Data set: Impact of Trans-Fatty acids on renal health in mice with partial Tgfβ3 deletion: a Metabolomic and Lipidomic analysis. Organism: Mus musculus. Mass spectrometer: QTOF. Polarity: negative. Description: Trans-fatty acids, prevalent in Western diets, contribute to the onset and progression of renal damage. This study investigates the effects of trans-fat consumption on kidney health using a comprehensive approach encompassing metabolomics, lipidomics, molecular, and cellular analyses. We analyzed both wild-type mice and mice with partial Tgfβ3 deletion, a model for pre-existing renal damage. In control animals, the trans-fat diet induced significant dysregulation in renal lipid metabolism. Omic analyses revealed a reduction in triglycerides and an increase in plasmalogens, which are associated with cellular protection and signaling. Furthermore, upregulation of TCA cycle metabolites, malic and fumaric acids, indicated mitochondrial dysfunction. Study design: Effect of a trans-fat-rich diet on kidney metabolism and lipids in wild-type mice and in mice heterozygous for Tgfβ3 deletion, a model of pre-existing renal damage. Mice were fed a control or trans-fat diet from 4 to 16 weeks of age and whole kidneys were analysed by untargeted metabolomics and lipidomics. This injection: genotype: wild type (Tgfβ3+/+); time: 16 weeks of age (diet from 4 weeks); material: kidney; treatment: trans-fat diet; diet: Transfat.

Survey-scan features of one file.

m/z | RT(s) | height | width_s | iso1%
309.015 | 43 | 4.9e3 | 3 | -
225.985 | 43 | 4.4e3 | 3 | -
59.013 | 43 | 3.9e3 | 5 | -
124.006 | 44 | 1.2e6 | 5 | 2
267.072 | 44 | 1.1e5 | 5 | 12
271.002 | 44 | 8.2e4 | 4 | -
214.047 | 44 | 5.0e4 | 7 | -
135.030 | 44 | 3.7e4 | 5 | -
243.061 | 44 | 3.6e4 | 5 | 10
128.034 | 44 | 3.5e4 | 8 | 6
286.976 | 44 | 3.0e4 | 5 | 7
181.964 | 44 | 2.7e4 | 5 | -
282.083 | 44 | 1.4e4 | 5 | -
132.029 | 44 | 1.3e4 | 7 | -
377.084 | 44 | 1.2e4 | 4 | -
92.927 | 44 | 1.0e4 | 6 | -
140.011 | 44 | 9.2e3 | 7 | -
340.031 | 44 | 9.1e3 | 4 | -
466.122 | 44 | 8.2e3 | 4 | -
249.020 | 44 | 7.9e3 | 3 | -
111.018 | 44 | 7.6e3 | 5 | -
108.019 | 44 | 7.4e3 | 6 | -
110.023 | 44 | 7.1e3 | 4 | -
139.983 | 44 | 6.8e3 | 4 | -
94.924 | 44 | 6.2e3 | 6 | -
106.979 | 44 | 6.2e3 | 5 | -
418.000 | 44 | 5.8e3 | 3 | -
433.974 | 44 | 5.8e3 | 4 | -
414.069 | 44 | 5.7e3 | 4 | -
379.083 | 44 | 4.4e3 | 5 | -
150.041 | 44 | 4.3e3 | 5 | -
115.003 | 44 | 4.1e3 | 7 | -
160.841 | 45 | 1.0e6 | 5 | -
162.838 | 45 | 9.2e5 | 5 | -
197.807 | 45 | 6.5e5 | 5 | -
195.810 | 45 | 5.3e5 | 5 | -
199.804 | 45 | 3.2e5 | 5 | -
164.835 | 45 | 3.0e5 | 5 | -
201.800 | 45 | 6.1e4 | 5 | -
360.070 | 45 | 4.0e4 | 8 | 15
193.034 | 45 | 3.3e4 | 6 | -
166.832 | 45 | 2.7e4 | 5 | -
193.814 | 45 | 2.6e4 | 5 | -
161.841 | 45 | 1.9e4 | 5 | -
163.838 | 45 | 1.9e4 | 5 | -
151.025 | 45 | 1.9e4 | 5 | -
218.102 | 45 | 1.8e4 | 5 | -
198.806 | 45 | 1.2e4 | 4 | -
167.019 | 45 | 1.1e4 | 5 | -
420.033 | 45 | 7.4e3 | 5 | -
383.109 | 45 | 7.3e3 | 5 | -
528.105 | 45 | 6.6e3 | 4 | 24
195.049 | 45 | 6.3e3 | 6 | -
165.835 | 45 | 5.9e3 | 5 | -
133.013 | 45 | 4.3e3 | 6 | -
146.081 | 45 | 4.1e3 | 7 | -
544.080 | 45 | 4.1e3 | 5 | -
631.138 | 45 | 3.9e3 | 3 | -
506.123 | 45 | 3.8e3 | 4 | -
381.109 | 46 | 9.9e4 | 5 | -
158.845 | 46 | 5.0e4 | 5 | -
292.071 | 46 | 3.5e4 | 6 | -
337.043 | 46 | 3.4e4 | 6 | 12
152.995 | 46 | 1.8e4 | 8 | -
294.068 | 46 | 1.2e4 | 6 | -
196.809 | 46 | 1.1e4 | 4 | -
245.042 | 46 | 9.7e3 | 8 | -
203.797 | 46 | 4.8e3 | 4 | -
332.017 | 46 | 4.5e3 | 5 | -
436.007 | 46 | 4.0e3 | 6 | -
108.901 | 46 | 3.8e3 | 6 | -
242.080 | 47 | 3.9e5 | 8 | -
127.869 | 47 | 1.1e5 | 6 | -
185.021 | 47 | 7.3e4 | 7 | 6
110.985 | 47 | 3.9e4 | 8 | -
129.866 | 47 | 1.8e4 | 6 | -
78.959 | 47 | 1.2e4 | 8 | -
241.011 | 47 | 1.0e4 | 10 | -
123.877 | 47 | 1.0e4 | 7 | -
171.006 | 47 | 6.9e3 | 15 | -
549.175 | 47 | 6.1e3 | 6 | 21
650.139 | 47 | 4.9e3 | 5 | 46
309.886 | 47 | 4.9e3 | 5 | -
199.037 | 47 | 3.7e3 | 9 | -
273.038 | 48 | 2.8e5 | 8 | 7
125.872 | 48 | 1.7e5 | 6 | -
185.875 | 48 | 3.2e4 | 4 | 21
141.868 | 48 | 1.6e4 | 5 | -
442.125 | 48 | 1.2e4 | 6 | 14
530.141 | 48 | 1.1e4 | 7 | 23
143.865 | 48 | 1.0e4 | 5 | -
346.127 | 48 | 1.0e4 | 7 | 18
177.844 | 48 | 8.7e3 | 5 | -
200.881 | 48 | 8.4e3 | 5 | -
179.841 | 48 | 8.1e3 | 5 | -
273.910 | 48 | 7.7e3 | 5 | -
149.898 | 48 | 6.9e3 | 4 | -
303.921 | 48 | 6.1e3 | 4 | -
215.887 | 48 | 4.8e3 | 4 | -
187.098 | 48 | 4.3e3 | 5 | -
170.870 | 48 | 4.1e3 | 4 | -
290.873 | 48 | 3.8e3 | 6 | -
955.971 | 49 | 2.0e4 | 7 | 19
89.024 | 49 | 1.2e4 | 8 | -
390.955 | 49 | 9.7e3 | 3 | -
363.925 | 49 | 9.3e3 | 4 | 32
233.861 | 49 | 6.0e3 | 5 | -
187.041 | 49 | 5.6e3 | 4 | -
235.858 | 49 | 5.1e3 | 4 | -
219.845 | 49 | 5.0e3 | 4 | -
305.918 | 49 | 4.4e3 | 7 | -
660.167 | 49 | 4.2e3 | 6 | 49
302.101 | 50 | 6.2e4 | 12 | 12
126.880 | 50 | 6.1e3 | 11 | -
289.905 | 50 | 6.1e3 | 7 | 23
178.920 | 50 | 5.0e3 | 5 | -
91.912 | 50 | 3.9e3 | 9 | -
128.877 | 50 | 3.7e3 | 11 | -
328.957 | 52 | 5.2e3 | 8 | 27
340.997 | 52 | 3.8e3 | 12 | -
93.035 | 52 | 3.7e3 | 12 | -
121.029 | 53 | 6.1e3 | 11 | -
213.056 | 54 | 8.0e3 | 10 | -
136.910 | 54 | 4.1e3 | 83 | -
251.096 | 54 | 3.9e3 | 6 | -
126.996 | 55 | 5.1e4 | 5 | 6
262.971 | 55 | 5.0e3 | 5 | -
465.980 | 55 | 4.2e3 | 5 | 37
243.027 | 56 | 4.8e3 | 21 | -
368.088 | 57 | 3.7e3 | 10 | -
354.072 | 58 | 3.8e3 | 12 | -
409.108 | 59 | 4.2e3 | 15 | 34
267.114 | 62 | 4.6e3 | 6 | 22
558.119 | 62 | 3.9e3 | 6 | 28
96.969 | 63 | 1.7e4 | 20 | -
180.987 | 64 | 4.3e3 | 21 | -
269.123 | 65 | 4.6e3 | 5 | 16
152.904 | 65 | 3.9e3 | 55 | -
347.093 | 65 | 3.9e3 | 16 | 24
151.897 | 69 | 3.8e3 | 49 | -
289.087 | 70 | 7.0e3 | 15 | 23
265.149 | 85 | 1.1e5 | 5 | 14
96.961 | 85 | 2.4e4 | 326 | -
297.153 | 90 | 2.2e4 | 7 | 21
265.155 | 94 | 1.5e4 | 10 | -
309.175 | 96 | 4.1e4 | 6 | 15
666.060 | 99 | 3.6e4 | 14 | 47
353.201 | 101 | 2.5e4 | 6 | 20
397.227 | 104 | 1.2e4 | 6 | 19
441.254 | 105 | 6.4e3 | 6 | 22
311.169 | 106 | 8.6e4 | 6 | 17
297.244 | 108 | 8.4e3 | 12 | 20
293.180 | 117 | 3.9e4 | 7 | 15
329.030 | 121 | 8.4e3 | 356 | 25
507.273 | 122 | 6.3e3 | 9 | 33
325.185 | 126 | 1.1e5 | 7 | 19
612.331 | 130 | 2.1e4 | 8 | 34
500.279 | 131 | 6.2e4 | 6 | -
544.268 | 132 | 8.9e3 | 17 | 31
303.233 | 132 | 7.5e3 | 7 | 24
564.332 | 133 | 6.1e4 | 9 | 30
588.332 | 133 | 5.2e4 | 9 | 30
504.310 | 133 | 7.9e3 | 24 | -
528.310 | 133 | 6.6e3 | 9 | 38
337.206 | 134 | 1.4e4 | 7 | 18
180.974 | 137 | 1.2e4 | 584 | -
524.279 | 138 | 1.8e4 | 7 | 30
206.988 | 138 | 4.7e3 | 76 | -
500.279 | 141 | 9.2e4 | 7 | 27
476.279 | 141 | 1.8e4 | 9 | 22
568.267 | 141 | 4.2e3 | 9 | 33
381.232 | 143 | 8.2e3 | 7 | 22
255.011 | 147 | 6.6e3 | 358 | -
425.259 | 147 | 4.2e3 | 8 | 23
483.273 | 148 | 8.6e3 | 8 | 23
339.201 | 151 | 5.0e4 | 8 | 20
509.289 | 152 | 6.6e3 | 11 | 26
590.346 | 153 | 9.4e3 | 11 | 34
736.138 | 156 | 1.9e4 | 16 | 52
452.279 | 157 | 2.3e4 | 8 | 23
136.984 | 160 | 1.2e4 | 435 | -
614.347 | 160 | 9.8e3 | 10 | 38
496.268 | 161 | 5.7e3 | 18 | 27
540.332 | 163 | 7.3e4 | 11 | 26
480.310 | 163 | 1.2e4 | 12 | 24
206.988 | 165 | 4.8e3 | 20 | -
321.211 | 168 | 4.8e3 | 8 | 19
526.295 | 169 | 8.5e3 | 8 | 34
522.192 | 175 | 4.8e3 | 16 | 34
478.295 | 177 | 4.8e4 | 13 | 23
685.402 | 183 | 9.9e3 | 7 | 37
566.347 | 185 | 3.4e4 | 19 | 32
506.326 | 185 | 5.0e3 | 20 | -
522.284 | 188 | 1.4e4 | 23 | -
436.284 | 192 | 7.5e3 | 9 | 25
226.998 | 193 | 4.3e3 | 198 | -
432.279 | 199 | 4.0e3 | 9 | 23
599.321 | 201 | 1.5e4 | 9 | 27
526.352 | 208 | 4.7e3 | 17 | 26
480.310 | 209 | 8.5e3 | 9 | 23
462.300 | 214 | 1.3e4 | 18 | 28
806.216 | 216 | 4.2e3 | 18 | 60
490.179 | 219 | 5.3e3 | 8 | 27
500.208 | 220 | 2.0e4 | 8 | 27
471.255 | 220 | 4.7e3 | 8 | 29
480.310 | 229 | 6.3e4 | 9 | 25
327.233 | 229 | 1.4e4 | 8 | 20
471.255 | 233 | 4.5e3 | 8 | -
303.233 | 234 | 3.2e4 | 9 | 22
449.163 | 234 | 4.9e3 | 8 | 23
524.300 | 236 | 4.2e4 | 23 | 28
437.268 | 237 | 5.4e3 | 21 | 24
568.363 | 240 | 4.7e4 | 16 | 28
508.341 | 240 | 7.0e3 | 16 | 27
391.209 | 264 | 6.2e3 | 10 | 24
446.162 | 264 | 4.1e3 | 13 | 24
417.208 | 265 | 5.1e3 | 12 | 24
432.182 | 265 | 4.7e3 | 11 | 32
401.164 | 266 | 5.3e3 | 13 | 31
255.233 | 266 | 4.4e3 | 12 | 16
464.315 | 279 | 8.6e3 | 11 | 28
329.249 | 280 | 1.0e4 | 9 | 23
206.988 | 285 | 4.8e3 | 17 | -
178.978 | 293 | 6.3e3 | 879 | -
427.179 | 295 | 5.6e3 | 20 | 26
417.225 | 295 | 5.2e3 | 19 | -
458.198 | 295 | 4.8e3 | 20 | 29
472.177 | 295 | 4.4e3 | 12 | 27
281.249 | 296 | 7.7e3 | 17 | 25
443.224 | 296 | 4.6e3 | 10 | 27
492.195 | 299 | 3.8e3 | 9 | 31
502.224 | 300 | 1.2e4 | 10 | 29
206.988 | 318 | 4.8e3 | 12 | -
134.988 | 330 | 6.6e3 | 677 | -
224.965 | 330 | 4.6e3 | 417 | -
465.306 | 331 | 1.1e5 | 12 | 27
533.292 | 331 | 4.2e3 | 13 | 36
252.997 | 355 | 5.7e3 | 487 | -
206.988 | 366 | 5.4e3 | 21 | 11
606.040 | 376 | 4.0e3 | 449 | -
419.240 | 377 | 5.2e3 | 10 | 23
283.264 | 377 | 4.9e3 | 11 | 26
445.239 | 377 | 4.0e3 | 12 | 28
474.193 | 377 | 3.8e3 | 14 | 32
429.195 | 378 | 5.1e3 | 11 | 22
460.213 | 378 | 4.0e3 | 12 | 30
270.971 | 385 | 3.9e3 | 494 | -
206.988 | 400 | 5.2e3 | 11 | -
206.988 | 454 | 4.9e3 | 6 | 12
355.029 | 468 | 1.3e4 | 483 | -
206.988 | 474 | 5.2e3 | 13 | 11
338.985 | 504 | 8.1e3 | 489 | -
375.951 | 529 | 5.0e3 | 150 | -
385.982 | 533 | 5.1e3 | 472 | -
384.984 | 536 | 8.9e3 | 483 | -
281.010 | 540 | 1.0e4 | 480 | 21
254.937 | 549 | 4.3e3 | 185 | -
328.956 | 551 | 4.6e3 | 152 | -
447.976 | 551 | 4.4e3 | 328 | -
383.983 | 555 | 3.4e4 | 484 | -
373.954 | 556 | 1.1e4 | 153 | 26
294.994 | 556 | 6.5e3 | 486 | -
532.022 | 556 | 6.4e3 | 462 | -
458.003 | 557 | 1.1e4 | 471 | 33
174.956 | 565 | 1.2e4 | 631 | -
190.929 | 565 | 8.7e3 | 758 | 9
130.966 | 565 | 7.3e3 | 713 | -
521.324 | 566 | 2.4e4 | 13 | 34
547.323 | 567 | 6.0e4 | 13 | 32
566.247 | 567 | 3.3e4 | 15 | 31
556.218 | 567 | 2.1e4 | 15 | 31
576.276 | 567 | 1.0e4 | 15 | 37
519.328 | 567 | 6.2e3 | 13 | 32
533.343 | 567 | 5.9e3 | 14 | 35
156.996 | 567 | 5.6e3 | 276 | -
887.671 | 567 | 4.5e3 | 10 | 64
92.920 | 569 | 4.0e3 | 443 | -
307.856 | 569 | 3.9e3 | 565 | -
994.936 | 570 | 8.6e3 | 124 | -
146.939 | 574 | 1.2e4 | 764 | -
252.997 | 596 | 4.7e3 | 207 | -
776.499 | 599 | 2.8e4 | 15 | 47
904.600 | 610 | 1.8e4 | 14 | 43
329.030 | 619 | 5.2e3 | 172 | -
281.010 | 635 | 9.0e3 | 244 | -
255.011 | 651 | 4.7e3 | 217 | -
922.610 | 653 | 9.1e3 | 11 | 50
355.029 | 665 | 1.2e4 | 224 | -
375.951 | 666 | 6.1e3 | 159 | -
385.982 | 674 | 6.0e3 | 254 | -
778.515 | 675 | 4.0e4 | 14 | 44
813.537 | 682 | 4.4e3 | 32 | -
745.551 | 684 | 6.1e4 | 30 | 44
906.616 | 684 | 3.0e4 | 12 | 49
459.004 | 692 | 4.4e3 | 253 | -
294.994 | 694 | 6.8e3 | 256 | -
733.550 | 707 | 5.5e3 | 27 | 42
328.956 | 724 | 5.4e3 | 165 | 37
447.975 | 724 | 4.7e3 | 246 | -
116.929 | 725 | 6.3e3 | 1034 | -
254.937 | 727 | 4.8e3 | 247 | -
373.954 | 728 | 1.3e4 | 238 | -
744.563 | 728 | 8.9e3 | 13 | -
580.495 | 733 | 2.1e4 | 14 | 36
679.411 | 733 | 4.2e3 | 20 | 42
299.936 | 738 | 4.4e3 | 246 | -
338.984 | 739 | 8.9e3 | 255 | -
458.003 | 742 | 1.2e4 | 254 | -
737.535 | 747 | 4.5e3 | 28 | -
883.539 | 748 | 7.6e3 | 29 | -
799.532 | 748 | 3.8e3 | 24 | -
687.545 | 749 | 1.7e4 | 23 | 46
606.040 | 749 | 5.2e3 | 288 | -
747.569 | 750 | 5.9e5 | 24 | 44
815.554 | 750 | 3.4e4 | 24 | 45
892.488 | 750 | 1.1e4 | 23 | -
878.512 | 750 | 6.1e3 | 22 | -
893.493 | 752 | 1.0e4 | 26 | 45
819.516 | 752 | 6.7e3 | 30 | 50
877.523 | 752 | 3.8e3 | 22 | -
774.529 | 760 | 3.9e3 | 57 | -
309.964 | 762 | 1.2e4 | 295 | -
220.976 | 762 | 5.7e3 | 298 | -
771.517 | 765 | 6.6e3 | 36 | 47
881.518 | 768 | 7.9e3 | 17 | -
736.492 | 771 | 8.6e3 | 28 | 49
882.521 | 771 | 4.1e3 | 18 | -
833.518 | 772 | 7.2e3 | 22 | 49
769.502 | 775 | 4.5e3 | 32 | 54
532.021 | 776 | 7.5e3 | 256 | -
848.546 | 777 | 7.5e3 | 41 | -
857.519 | 778 | 2.7e4 | 16 | 49
750.529 | 778 | 5.6e3 | 32 | 53
99.926 | 779 | 8.0e3 | 1132 | -
849.549 | 781 | 4.0e3 | 43 | -
719.487 | 787 | 4.7e3 | 32 | -
383.983 | 790 | 3.8e4 | 257 | 26
824.544 | 790 | 1.0e4 | 31 | 53
264.966 | 795 | 6.3e3 | 297 | -
800.544 | 797 | 1.9e4 | 36 | 48
786.508 | 797 | 1.2e4 | 23 | 49
773.581 | 800 | 1.1e4 | 25 | -
808.549 | 802 | 5.2e3 | 31 | -
874.560 | 804 | 1.5e4 | 28 | -
774.584 | 805 | 5.1e3 | 23 | 29
869.534 | 806 | 3.7e3 | 20 | -
582.511 | 807 | 8.5e4 | 12 | 36
681.427 | 807 | 1.9e4 | 12 | 38
671.398 | 807 | 7.7e3 | 12 | 40
875.563 | 807 | 7.4e3 | 28 | -
599.501 | 807 | 4.0e3 | 13 | 43
809.526 | 808 | 6.4e3 | 15 | 55
536.505 | 808 | 4.7e3 | 12 | 37
745.502 | 812 | 1.4e4 | 27 | 43
859.533 | 817 | 9.4e3 | 18 | 48
127.870 | 817 | 5.5e3 | 89 | -
844.532 | 820 | 6.0e3 | 21 | 48
776.546 | 821 | 9.7e4 | 22 | 40
125.873 | 822 | 7.4e3 | 279 | -
883.535 | 823 | 5.3e4 | 17 | 47
830.495 | 823 | 6.9e3 | 12 | 45
821.533 | 823 | 4.8e3 | 20 | -
762.509 | 824 | 8.7e4 | 13 | 43
744.497 | 825 | 4.7e3 | 18 | -
850.562 | 828 | 2.4e5 | 19 | 47
918.547 | 828 | 1.1e4 | 20 | 56
714.508 | 829 | 4.1e4 | 18 | 43
883.430 | 833 | 5.1e3 | 18 | -
738.510 | 834 | 3.1e5 | 15 | 41
806.495 | 834 | 2.1e4 | 17 | 48
884.436 | 834 | 6.3e3 | 18 | 45
874.483 | 834 | 4.2e3 | 20 | -
1044.932 | 835 | 7.2e3 | 258 | -
834.565 | 838 | 2.3e4 | 36 | 58
773.533 | 838 | 4.1e3 | 40 | -
782.497 | 839 | 2.1e4 | 31 | -
802.563 | 840 | 3.2e5 | 31 | 43
870.547 | 840 | 1.5e4 | 32 | 52
149.007 | 840 | 7.9e3 | 501 | -
118.993 | 840 | 5.0e3 | 815 | -
826.563 | 841 | 3.1e5 | 26 | 46
783.500 | 842 | 1.0e4 | 31 | -
894.547 | 843 | 1.4e4 | 28 | 49
805.569 | 843 | 6.4e3 | 32 | -
903.114 | 844 | 5.8e3 | 128 | 84
721.502 | 847 | 1.6e4 | 22 | 46
843.540 | 847 | 9.7e3 | 18 | -
902.113 | 847 | 7.6e3 | 78 | -
754.077 | 848 | 3.8e3 | 300 | -
680.058 | 849 | 3.9e3 | 299 | 61
206.974 | 850 | 1.5e4 | 832 | 8
828.095 | 851 | 4.8e3 | 297 | 70
770.513 | 854 | 2.5e4 | 20 | 66
91.912 | 856 | 8.9e3 | 260 | -
810.563 | 856 | 8.3e3 | 24 | 49
788.525 | 857 | 1.2e5 | 13 | 46
162.983 | 857 | 1.2e4 | 825 | -
192.993 | 857 | 8.2e3 | 285 | -
856.511 | 858 | 7.3e3 | 13 | 55
775.597 | 859 | 2.7e4 | 13 | 46
